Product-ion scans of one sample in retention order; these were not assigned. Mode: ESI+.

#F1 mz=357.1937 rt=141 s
91.0225 62
95.0521 67
105.0391 101
119.0567 192
121.0712 86
131.0575 165
133.0750 124
142.0519 60
145.0742 163
155.0610 61
157.0783 93
159.0924 134
160.0961 59
175.0515 65
175.0884 65
185.1094 59
197.1154 66
341.1680 82
341.2006 64
343.1736 68
355.1794 565
357.1933 999

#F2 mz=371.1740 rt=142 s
105.0394 46
107.0546 33
119.0564 56
121.0729 38
123.0521 34
133.0736 51
135.0529 32
145.0782 65
147.0171 50
147.0577 25
153.0683 26
163.0497 29
171.0902 29
181.0841 25
229.0641 45
271.1114 27
327.1868 33
339.1434 36
355.1768 92
369.1567 122
369.1955 38
371.1738 999

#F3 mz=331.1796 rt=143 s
91.0217 540
105.0398 910
107.0562 569
119.0576 810
121.0358 625
129.0423 502
131.0589 721
133.0745 909
135.0544 578
143.0594 768
145.0757 747
147.0556 617
149.0723 565
157.0771 999
159.0933 946
161.0724 845
169.0775 817
171.0947 901
173.0739 624
173.1093 518
183.0955 525
187.0912 607

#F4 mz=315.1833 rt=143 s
91.0213 543
105.0393 976
107.0554 610
119.0565 815
121.0369 539
129.0424 479
131.0582 973
133.0739 742
143.0595 771
145.0759 999
147.0546 702
147.0926 511
149.0707 541
155.0609 532
157.0769 896
159.0932 694
161.0724 795
163.0519 688
171.0943 697
173.0748 564
173.1095 501
177.0676 490

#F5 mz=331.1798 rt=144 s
105.0391 799
107.0547 703
119.0562 999
131.0593 846
133.0741 610
135.0541 808
143.0590 752
145.0766 942
147.0546 873
149.0712 516
157.0767 700
159.0568 613
159.0922 702
161.0720 807
163.0522 551
169.0789 588
171.0945 655
175.0881 697
183.0951 683
185.1112 541
187.0906 715
195.0978 523

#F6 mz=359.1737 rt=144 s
81.0370 69
105.0401 102
107.0567 112
119.0569 68
121.0723 89
131.0590 66
133.0743 101
143.0593 102
145.0751 168
149.0706 69
155.0594 96
157.0771 79
159.0936 72
169.0767 62
171.0924 94
175.0514 63
185.1106 62
341.1606 63
343.1785 293
357.1571 109
357.1917 238
359.1722 999

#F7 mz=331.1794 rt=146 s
105.0390 763
107.0547 600
119.0566 986
121.0735 602
131.0574 810
133.0741 670
135.0538 627
143.0595 627
145.0756 999
149.0717 700
157.0769 836
159.0561 480
159.0924 691
161.0725 850
169.0779 637
171.0938 764
173.0733 621
177.0697 528
183.0952 619
187.0897 488
209.1139 483
213.1085 518

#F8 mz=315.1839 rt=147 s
93.0378 550
105.0394 921
107.0555 670
119.0565 911
121.0727 670
131.0589 879
133.0750 734
135.0536 791
143.0605 786
145.0756 999
147.0547 606
157.0775 689
159.0926 764
161.0730 662
169.0769 664
171.0941 874
173.0739 509
173.1097 513
175.0891 581
183.0945 618
197.1114 605
201.1074 566

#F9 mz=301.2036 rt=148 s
91.0220 407
95.0541 437
105.0396 532
107.0556 708
119.0575 704
121.0727 716
131.0580 572
133.0735 907
135.0537 514
135.0895 587
143.0593 477
145.0761 803
147.0910 519
149.0721 528
157.0766 622
159.0940 820
163.0878 457
169.0788 392
171.0940 934
173.1097 422
175.0891 999
227.1603 382

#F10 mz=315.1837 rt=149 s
105.0396 878
107.0547 580
119.0568 866
131.0586 879
133.0744 767
143.0600 753
145.0755 999
147.0555 538
157.0762 948
159.0563 485
159.0938 935
161.0714 630
163.0520 625
169.0775 544
171.0938 579
173.0744 487
173.1096 551
175.0904 548
183.0957 703
185.1116 468
197.1137 519
297.1713 469

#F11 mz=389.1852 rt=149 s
119.0581 47
133.0724 41
145.0754 42
159.0922 60
163.0500 60
171.0951 39
189.0668 40
203.0488 235
208.1501 83
257.0622 40
313.1256 53
329.1611 46
341.1248 347
342.1313 44
345.1956 47
355.1411 75
369.1565 79
371.1758 131
373.1909 92
387.1708 279
387.2040 99
389.1845 999

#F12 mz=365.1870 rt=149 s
95.0167 445
105.0391 721
107.0562 653
119.0573 669
121.0356 460
121.0728 629
123.0518 645
133.0735 837
135.0533 870
145.0756 954
147.0558 550
149.0706 554
157.0768 734
159.0931 517
165.0684 450
171.0933 424
173.0735 999
175.0529 430
177.0683 546
187.0914 481
191.0863 436
295.1573 499

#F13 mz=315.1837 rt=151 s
93.0381 522
105.0390 899
107.0560 546
119.0570 999
131.0592 680
133.0744 975
135.0537 546
143.0602 675
145.0754 689
147.0558 533
157.0771 907
159.0922 645
161.0735 608
169.0770 469
171.0943 732
173.0737 554
175.0902 491
177.0688 499
183.0947 621
185.0754 589
197.1121 577
213.1076 487

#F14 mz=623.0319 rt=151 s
289.9295 50
331.9438 85
351.9508 44
393.9635 162
413.9697 112
415.9659 107
455.9829 120
457.9772 52
475.9888 141
477.9847 300
540.0047 768
541.0062 84
558.0145 264
623.0320 999

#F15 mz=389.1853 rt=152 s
145.0745 72
163.0500 82
175.0527 63
231.1180 61
259.1170 65
301.1295 62
329.1602 76
331.1799 56
341.1240 241
341.1651 83
342.1315 56
343.1401 213
343.1761 91
355.1430 110
357.1536 76
359.1682 70
369.1562 58
371.1759 183
373.1907 78
387.1703 237
387.2085 108
389.1849 999

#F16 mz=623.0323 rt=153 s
125.9645 38
269.9232 35
289.9297 57
331.9436 75
351.9508 49
393.9633 150
413.9703 103
415.9657 119
455.9832 157
457.9780 45
475.9900 166
477.9851 288
540.0043 829
541.0051 93
558.0161 268
623.0321 999

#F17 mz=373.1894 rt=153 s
119.0558 32
121.0712 22
133.0746 21
147.0560 32
149.0369 23
163.0513 25
177.0679 22
190.0390 42
191.0869 21
231.1176 55
285.1368 21
315.1790 21
327.1443 162
328.1511 40
341.1688 21
343.1759 38
345.1934 33
355.1769 55
356.1859 25
357.1941 73
371.1755 375
373.1904 999

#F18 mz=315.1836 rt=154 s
105.0389 883
107.0551 843
119.0575 824
121.0732 696
131.0583 769
133.0740 781
135.0529 662
143.0599 662
145.0761 939
147.0545 522
147.0910 585
157.0764 999
159.0928 579
161.0723 813
163.0517 574
171.0937 979
173.0741 497
177.0695 510
181.0788 511
183.0952 640
185.1110 538
197.1130 572

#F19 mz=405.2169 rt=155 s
327.1814 116
373.1897 999
374.1938 199
375.1964 42
389.1828 43
403.2025 55
405.2169 471

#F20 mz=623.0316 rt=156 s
287.9345 36
289.9305 54
331.9426 82
351.9510 79
353.9457 37
393.9624 170
413.9701 106
415.9674 100
455.9826 138
457.9804 47
475.9890 176
477.9846 326
478.9846 46
540.0039 852
541.0071 92
558.0160 278
623.0320 999

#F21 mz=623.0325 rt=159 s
289.9294 46
331.9417 86
351.9508 62
353.9446 38
393.9641 142
413.9705 113
415.9659 100
455.9823 134
457.9795 43
475.9885 166
477.9845 269
540.0037 729
541.0067 102
558.0141 253
623.0312 999

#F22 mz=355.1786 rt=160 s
81.0352 45
105.0395 76
107.0563 43
119.0572 44
123.0499 41
131.0581 40
133.0735 61
135.0549 49
135.0901 40
145.0762 64
147.0898 36
149.0722 41
155.0611 39
157.0781 47
158.0805 40
161.0704 32
169.0763 55
171.0907 40
173.1104 52
179.0844 32
183.0958 47
355.1792 999

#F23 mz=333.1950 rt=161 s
105.0391 869
107.0555 715
119.0570 870
131.0585 835
133.0742 773
135.0539 579
143.0595 826
145.0755 954
147.0554 572
157.0764 999
159.0927 564
161.0715 678
169.0781 723
171.0941 809
182.0870 652
183.0947 706
185.1103 497
195.0963 538
197.1121 985
209.1131 571
213.1082 551
225.1096 558

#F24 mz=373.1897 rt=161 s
58.0281 30
107.0544 38
119.0575 33
133.0721 27
145.0742 50
159.0564 31
161.0740 35
163.0506 27
177.0666 29
187.0534 27
189.0664 31
209.1176 22
239.1243 25
259.1141 29
327.1444 53
341.1676 23
343.1715 26
345.1896 32
355.1778 115
357.1911 46
371.1739 436
373.1898 999

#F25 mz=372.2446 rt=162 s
119.0563 165
121.0711 229
135.0537 172
145.0755 186
147.0546 184
159.0926 152
161.0721 164
163.0518 210
173.0732 166
181.0800 161
245.1369 211
247.1121 156
327.1461 999
328.1490 260
341.1610 415
353.1622 170
355.1807 562
356.1840 167
357.1937 455
370.1620 220
370.1904 163
372.2419 168

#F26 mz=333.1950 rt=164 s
93.0374 669
105.0394 892
107.0559 670
109.0342 650
117.0407 491
119.0564 856
131.0580 932
133.0741 930
135.0537 638
143.0596 688
145.0750 999
147.0545 613
149.0702 586
157.0765 789
159.0567 564
159.0926 691
161.0720 651
169.0780 595
173.0734 679
175.0890 648
183.0951 656
197.1119 522

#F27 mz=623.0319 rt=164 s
289.9283 60
331.9435 82
351.9499 57
353.9448 39
393.9637 170
413.9695 119
415.9667 111
455.9819 148
457.9795 46
475.9895 166
477.9859 290
478.9788 38
540.0042 805
541.0070 86
558.0139 255
623.0313 999

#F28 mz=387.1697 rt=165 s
105.0391 51
107.0557 68
119.0567 59
163.0497 65
175.0525 45
191.0504 47
203.0471 49
207.0797 120
215.0488 64
229.0679 60
315.1442 46
339.1456 999
340.1492 170
341.1271 83
341.1625 82
343.1389 54
357.1579 90
369.1573 82
371.1721 131
385.1549 125
385.1880 132
387.1704 293

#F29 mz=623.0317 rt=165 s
289.9293 44
291.9253 35
331.9431 101
333.9401 38
351.9503 64
353.9445 36
393.9632 145
413.9696 102
415.9658 98
455.9828 136
457.9767 49
475.9894 151
477.9859 302
540.0041 779
541.0065 95
558.0157 284
623.0317 999

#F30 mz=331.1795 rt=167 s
93.0379 498
105.0393 634
119.0571 812
131.0584 854
133.0747 784
135.0535 578
143.0606 527
145.0759 999
147.0551 666
149.0707 519
155.0612 443
157.0770 820
159.0564 485
159.0933 599
161.0727 532
169.0788 550
171.0937 508
173.0726 475
175.0896 524
183.0943 472
185.0750 471
187.0909 445

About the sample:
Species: Lobophytum sp.
Acquired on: maXis
Material: soft coral extract
Study: Soft Coral Lobophytum in Sabang Island 2020
